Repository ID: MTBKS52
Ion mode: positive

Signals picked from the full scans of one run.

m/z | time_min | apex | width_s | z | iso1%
117.935 | 3.86 | 8.1e0 | 4 | - | -
634.026 | 3.86 | 3.2e1 | 4 | - | -
102.019 | 3.86 | 1.8e1 | 17 | - | -
584.138 | 3.87 | 2.8e1 | 3 | - | -
159.967 | 3.88 | 9.1e0 | 6 | - | -
154.988 | 3.90 | 1.1e1 | 5 | - | -
112.025 | 3.91 | 1.2e1 | 4 | - | -
169.051 | 3.91 | 9.1e0 | 3 | - | -
117.970 | 3.92 | 6.1e0 | 6 | - | -
643.106 | 3.92 | 4.8e1 | 3 | 1 | 27
665.028 | 3.93 | 5.2e1 | 5 | - | -
627.115 | 3.93 | 2.1e1 | 4 | - | -
169.978 | 3.94 | 1.0e1 | 4 | - | -
611.775 | 3.94 | 9.1e0 | 3 | - | -
145.934 | 3.95 | 1.3e1 | 4 | - | -
112.021 | 3.95 | 1.2e1 | 3 | - | -
153.132 | 3.96 | 5.4e0 | 4 | - | -
141.964 | 3.97 | 3.8e1 | 24 | - | -
325.130 | 3.97 | 8.7e0 | 4 | - | -
422.138 | 3.97 | 2.4e1 | 4 | - | -
143.963 | 3.99 | 6.1e0 | 5 | - | -
102.020 | 4.00 | 1.6e1 | 7 | - | -
337.041 | 4.01 | 4.3e1 | 4 | - | -
112.019 | 4.01 | 1.1e1 | 5 | - | -
110.020 | 4.01 | 1.0e1 | 6 | - | -
209.146 | 4.02 | 3.7e1 | 4 | - | -
236.940 | 4.02 | 1.3e1 | 6 | - | -
169.981 | 4.02 | 1.0e1 | 8 | - | -
100.512 | 4.02 | 9.1e0 | 6 | - | -
156.969 | 4.03 | 1.1e1 | 7 | - | -
652.762 | 4.04 | 4.3e1 | 3 | - | -
117.936 | 4.06 | 1.0e1 | 5 | - | -
112.963 | 4.06 | 8.1e0 | 4 | - | -
130.015 | 4.07 | 1.9e1 | 6 | - | -
959.056 | 4.07 | 8.1e0 | 2 | - | -
100.510 | 4.08 | 6.1e0 | 6 | - | -
728.164 | 4.08 | 2.3e1 | 4 | - | -
114.979 | 4.08 | 1.2e1 | 6 | - | -
422.047 | 4.09 | 2.1e1 | 4 | - | -
141.967 | 4.12 | 3.4e1 | 5 | - | -
151.040 | 4.13 | 2.6e1 | 2 | - | -
111.987 | 4.14 | 1.3e1 | 9 | - | -
659.048 | 4.15 | 1.9e1 | 4 | - | -
331.543 | 4.15 | 1.3e1 | 3 | - | -
618.026 | 4.16 | 5.5e1 | 3 | - | -
618.525 | 4.16 | 1.3e1 | 3 | - | -
584.086 | 4.16 | 1.1e1 | 4 | - | -
310.529 | 4.16 | 1.1e1 | 3 | - | -
569.530 | 4.16 | 1.1e1 | 5 | - | -
143.038 | 4.16 | 7.0e0 | 3 | - | -
603.058 | 4.18 | 1.6e1 | 4 | - | -
568.518 | 4.18 | 1.4e1 | 4 | - | -
181.051 | 4.19 | 2.9e1 | 3 | - | -
100.513 | 4.19 | 9.1e0 | 6 | - | -
102.094 | 4.19 | 6.1e0 | 4 | - | -
145.933 | 4.20 | 1.1e1 | 5 | - | -
112.018 | 4.22 | 1.2e1 | 10 | - | -
102.016 | 4.23 | 1.7e1 | 7 | - | -
177.059 | 4.23 | 1.4e1 | 3 | - | -
114.975 | 4.23 | 1.2e1 | 6 | - | -
169.985 | 4.23 | 1.0e1 | 5 | - | -
139.991 | 4.23 | 8.1e0 | 6 | - | -
158.007 | 4.25 | 3.4e1 | 6 | - | -
610.213 | 4.25 | 1.0e1 | 4 | - | -
154.975 | 4.25 | 9.1e0 | 4 | - | -
237.184 | 4.25 | 4.7e1 | 4 | - | -
634.118 | 4.27 | 7.1e0 | 4 | - | -
598.355 | 4.29 | 3.8e1 | 4 | - | -
169.980 | 4.29 | 9.1e0 | 6 | - | -
339.049 | 4.30 | 2.3e1 | 5 | - | -
110.020 | 4.30 | 1.3e1 | 6 | - | -
695.032 | 4.30 | 6.1e0 | 2 | - | -
158.001 | 4.31 | 3.4e1 | 6 | - | -
102.022 | 4.31 | 2.0e1 | 5 | - | -
116.981 | 4.32 | 9.1e0 | 5 | - | -
611.104 | 4.32 | 8.1e0 | 4 | - | -
128.954 | 4.33 | 3.8e1 | 4 | - | -
141.963 | 4.33 | 3.7e1 | 16 | - | -
145.929 | 4.34 | 1.4e1 | 8 | - | -
143.042 | 4.34 | 8.1e0 | 4 | - | -
169.973 | 4.35 | 9.6e0 | 4 | - | -
130.012 | 4.35 | 1.9e1 | 12 | - | -
112.019 | 4.36 | 1.8e1 | 4 | - | -
145.935 | 4.36 | 1.5e1 | 5 | - | -
171.152 | 4.36 | 6.1e0 | 2 | - | -
102.018 | 4.38 | 2.2e1 | 5 | - | -
425.997 | 4.38 | 1.2e1 | 3 | - | -
236.176 | 4.38 | 8.1e0 | 3 | - | -
197.078 | 4.39 | 2.4e1 | 3 | - | -
105.037 | 4.39 | 2.3e1 | 4 | - | -
812.047 | 4.39 | 2.1e1 | 3 | - | -
337.036 | 4.39 | 1.9e1 | 5 | - | -
772.151 | 4.40 | 2.4e1 | 3 | - | -
799.093 | 4.40 | 1.5e1 | 3 | - | -
771.158 | 4.41 | 4.7e1 | 3 | - | -
801.128 | 4.41 | 2.7e1 | 3 | - | -
623.087 | 4.41 | 2.3e1 | 2 | - | -
1434.174 | 4.41 | 9.1e0 | 3 | - | -
647.103 | 4.42 | 5.7e1 | 4 | - | -
597.130 | 4.42 | 7.1e0 | 3 | - | -
